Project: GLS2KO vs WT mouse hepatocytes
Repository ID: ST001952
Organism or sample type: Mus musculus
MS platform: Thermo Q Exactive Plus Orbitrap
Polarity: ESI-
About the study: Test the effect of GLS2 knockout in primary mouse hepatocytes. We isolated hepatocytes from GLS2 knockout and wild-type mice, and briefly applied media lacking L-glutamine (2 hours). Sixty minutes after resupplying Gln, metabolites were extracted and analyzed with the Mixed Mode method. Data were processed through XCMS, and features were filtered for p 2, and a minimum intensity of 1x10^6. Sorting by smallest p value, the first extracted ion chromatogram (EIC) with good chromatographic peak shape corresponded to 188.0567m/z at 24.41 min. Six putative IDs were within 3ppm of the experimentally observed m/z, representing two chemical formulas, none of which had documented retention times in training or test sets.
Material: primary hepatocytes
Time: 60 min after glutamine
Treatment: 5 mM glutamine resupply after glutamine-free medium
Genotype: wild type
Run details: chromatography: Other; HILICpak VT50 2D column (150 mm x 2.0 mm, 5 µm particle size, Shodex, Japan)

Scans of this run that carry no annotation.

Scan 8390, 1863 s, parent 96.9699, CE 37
masses = [78.9592, 75.0698, 61.9542]
heights = [100, 8, 7]

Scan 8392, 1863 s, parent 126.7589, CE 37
masses = [126.9054]
heights = [100]

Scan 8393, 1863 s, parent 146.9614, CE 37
masses = [72.2915, 143.5806, 93.7053, 80.3085, 56.1909, 62.5834]
heights = [100, 76, 71, 66, 65, 57]

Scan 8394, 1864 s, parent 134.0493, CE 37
masses = [134.0476, 107.0367, 92.0249]
heights = [100, 44, 4]

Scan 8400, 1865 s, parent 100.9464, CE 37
masses = [100.9464, 84.9514]
heights = [100, 4]

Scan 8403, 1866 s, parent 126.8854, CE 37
masses = [126.9054, 127.0496]
heights = [100, 1]

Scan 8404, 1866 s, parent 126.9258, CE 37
masses = [126.9054, 127.0516]
heights = [100, 1]

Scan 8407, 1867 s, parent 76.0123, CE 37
masses = [76.0124, 71.2069, 61.1200, 53.2422]
heights = [100, 54, 9, 8]

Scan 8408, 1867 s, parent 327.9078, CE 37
masses = [126.9054, 135.2755, 108.4830, 86.5568, 209.6493, 256.6910, 87.9512, 209.3620, 95.3642, 284.4379]
heights = [100, 5, 5, 4, 4, 4, 4, 4, 4, 4]

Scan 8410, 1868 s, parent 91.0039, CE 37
masses = [80.9187, 57.0611, 89.4051, 72.8315]
heights = [100, 87, 86, 80]

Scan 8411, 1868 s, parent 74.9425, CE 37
masses = [72.9933]
heights = [100]

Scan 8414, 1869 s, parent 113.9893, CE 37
masses = [59.1287, 109.5727, 101.9196, 61.6201]
heights = [100, 90, 87, 86]

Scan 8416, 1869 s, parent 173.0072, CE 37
masses = [75.0089, 154.9478, 71.9060, 86.1035]
heights = [100, 36, 3, 3]

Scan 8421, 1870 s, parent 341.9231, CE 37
masses = [126.9052, 117.4073, 56.3101, 159.5748, 55.5126, 169.2876, 324.5344, 61.3046, 133.9809, 139.7482, 80.8915, 82.1221, 72.5646]
heights = [100, 7, 7, 7, 6, 6, 6, 6, 6, 6, 6, 5, 5]

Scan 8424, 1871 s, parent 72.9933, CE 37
masses = [72.9932, 72.4372]
heights = [100, 87]

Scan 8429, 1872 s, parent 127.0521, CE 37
masses = [126.9052, 127.0486]
heights = [100, 1]

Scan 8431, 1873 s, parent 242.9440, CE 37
masses = [174.9566, 146.9615, 118.9666, 65.6971, 72.6232, 108.6473, 204.6901, 75.6982]
heights = [100, 50, 18, 3, 3, 3, 3, 3]

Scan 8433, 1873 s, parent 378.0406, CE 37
masses = [112.9859, 102.0563, 174.0776, 96.1020, 106.1030]
heights = [100, 70, 49, 46, 42]

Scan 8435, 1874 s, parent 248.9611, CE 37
masses = [98.9493, 112.9858, 126.9054, 123.9511]
heights = [100, 74, 18, 4]

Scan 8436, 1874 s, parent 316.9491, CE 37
masses = [126.9053, 112.9860]
heights = [100, 41]

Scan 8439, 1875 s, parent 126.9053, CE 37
masses = [126.9053]
heights = [100]

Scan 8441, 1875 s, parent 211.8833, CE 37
masses = [126.9053, 211.8826, 115.9873, 180.8982]
heights = [100, 5, 4, 3]

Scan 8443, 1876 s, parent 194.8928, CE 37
masses = [126.9054, 194.8931, 70.9942]
heights = [100, 4, 2]

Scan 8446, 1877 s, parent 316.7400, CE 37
masses = [316.7402, 126.9054, 112.9860]
heights = [100, 18, 6]

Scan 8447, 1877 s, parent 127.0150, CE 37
masses = [126.9054]
heights = [100]

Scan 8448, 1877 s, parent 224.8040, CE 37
masses = [126.9055, 224.8040]
heights = [100, 5]

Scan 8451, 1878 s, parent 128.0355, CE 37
masses = [128.0359, 72.4075, 104.0882, 120.7590, 54.7886, 90.8619]
heights = [100, 21, 11, 10, 10, 9]

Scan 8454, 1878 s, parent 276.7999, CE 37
masses = [126.9054, 276.8002]
heights = [100, 88]

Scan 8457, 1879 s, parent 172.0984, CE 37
masses = [172.0985, 72.1185, 72.1150, 86.0614, 142.3277, 84.0823, 90.1321, 75.6008, 86.6607, 56.8524, 52.3251]
heights = [100, 65, 61, 58, 56, 52, 50, 48, 47, 45, 44]

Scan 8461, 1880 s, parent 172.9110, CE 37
masses = [75.0089, 154.9480, 72.9971, 67.0664]
heights = [100, 41, 5, 3]

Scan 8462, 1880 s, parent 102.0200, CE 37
masses = [65.6732, 75.5599, 96.4204]
heights = [100, 92, 91]

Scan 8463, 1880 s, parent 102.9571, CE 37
masses = [59.0138, 66.4311, 84.0162, 55.2674, 65.6460, 57.3134, 54.6398, 67.4164]
heights = [100, 26, 26, 25, 23, 23, 21, 21]

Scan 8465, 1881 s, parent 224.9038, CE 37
masses = [126.9053, 224.9037]
heights = [100, 3]

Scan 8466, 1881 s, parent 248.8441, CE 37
masses = [98.9494, 112.9860, 248.8440, 126.9059]
heights = [100, 78, 19, 15]

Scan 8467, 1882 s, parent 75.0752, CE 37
masses = [72.9933]
heights = [100]

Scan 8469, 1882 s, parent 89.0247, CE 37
masses = [89.0246, 73.0239]
heights = [100, 62]

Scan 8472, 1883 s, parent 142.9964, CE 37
masses = [75.0089, 102.0781, 103.8839, 112.9459]
heights = [100, 7, 6, 5]

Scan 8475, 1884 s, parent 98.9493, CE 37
masses = [98.9493, 82.9544]
heights = [100, 5]

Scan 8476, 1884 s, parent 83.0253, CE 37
masses = [83.0255, 71.0624, 73.1672, 61.7875, 69.2079, 62.0851]
heights = [100, 58, 11, 10, 9, 9]

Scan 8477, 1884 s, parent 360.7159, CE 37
masses = [126.9056, 360.7162, 299.1259, 302.0811]
heights = [100, 97, 19, 18]

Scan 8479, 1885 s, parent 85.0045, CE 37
masses = [85.0046, 72.1603, 65.4696]
heights = [100, 28, 15]

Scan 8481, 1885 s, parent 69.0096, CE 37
masses = [69.0097, 55.3031, 55.8872, 51.2476]
heights = [100, 74, 71, 62]

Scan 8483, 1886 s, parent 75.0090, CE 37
masses = [75.0089, 72.9933]
heights = [100, 7]

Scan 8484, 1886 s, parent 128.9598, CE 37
masses = [61.0217, 64.1837, 69.5584, 81.4125, 71.1528]
heights = [100, 88, 87, 86, 83]

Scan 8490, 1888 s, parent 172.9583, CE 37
masses = [75.0089, 154.9477, 125.0023, 116.9810]
heights = [100, 50, 4, 4]

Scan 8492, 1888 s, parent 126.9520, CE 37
masses = [126.9054, 127.0486]
heights = [100, 1]

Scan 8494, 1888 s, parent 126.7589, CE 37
masses = [126.9053]
heights = [100]

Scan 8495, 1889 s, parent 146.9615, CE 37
masses = [82.9157, 72.8880, 75.7994, 107.2570, 53.8722, 100.0145, 73.6149, 112.2375]
heights = [100, 87, 84, 77, 74, 73, 73, 69]

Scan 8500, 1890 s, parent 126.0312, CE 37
masses = [71.8990, 66.3847, 97.9000]
heights = [100, 91, 90]

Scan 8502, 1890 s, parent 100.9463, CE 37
masses = [100.9463, 70.9901, 84.9514]
heights = [100, 3, 3]

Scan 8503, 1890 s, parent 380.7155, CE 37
masses = [126.9053, 380.7147]
heights = [100, 10]

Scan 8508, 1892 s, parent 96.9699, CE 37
masses = [78.9592, 96.9698, 61.9809]
heights = [100, 9, 7]

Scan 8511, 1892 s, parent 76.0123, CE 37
masses = [76.0124, 71.2033, 71.2071, 59.0934, 53.4128, 61.3413, 62.5199]
heights = [100, 40, 19, 9, 8, 8, 7]

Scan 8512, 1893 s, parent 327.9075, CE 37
masses = [126.9055, 74.7283, 75.2340, 66.8950, 104.2839, 87.7980]
heights = [100, 5, 5, 5, 5, 5]

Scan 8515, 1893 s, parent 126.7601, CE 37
masses = [126.9054, 127.0494]
heights = [100, 1]

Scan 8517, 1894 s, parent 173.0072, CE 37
masses = [75.0089, 154.9479, 85.0579]
heights = [100, 47, 3]

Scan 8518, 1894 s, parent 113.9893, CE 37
masses = [72.2925, 109.8889, 72.2893, 63.6660, 51.6030, 87.3673]
heights = [100, 87, 86, 83, 78, 78]

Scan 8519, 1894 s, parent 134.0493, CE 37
masses = [134.0476, 107.0368, 62.4306, 61.2153, 71.6972]
heights = [100, 31, 5, 5, 5]

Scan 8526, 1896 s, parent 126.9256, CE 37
masses = [126.9054]
heights = [100]

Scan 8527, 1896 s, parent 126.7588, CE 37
masses = [126.9053]
heights = [100]
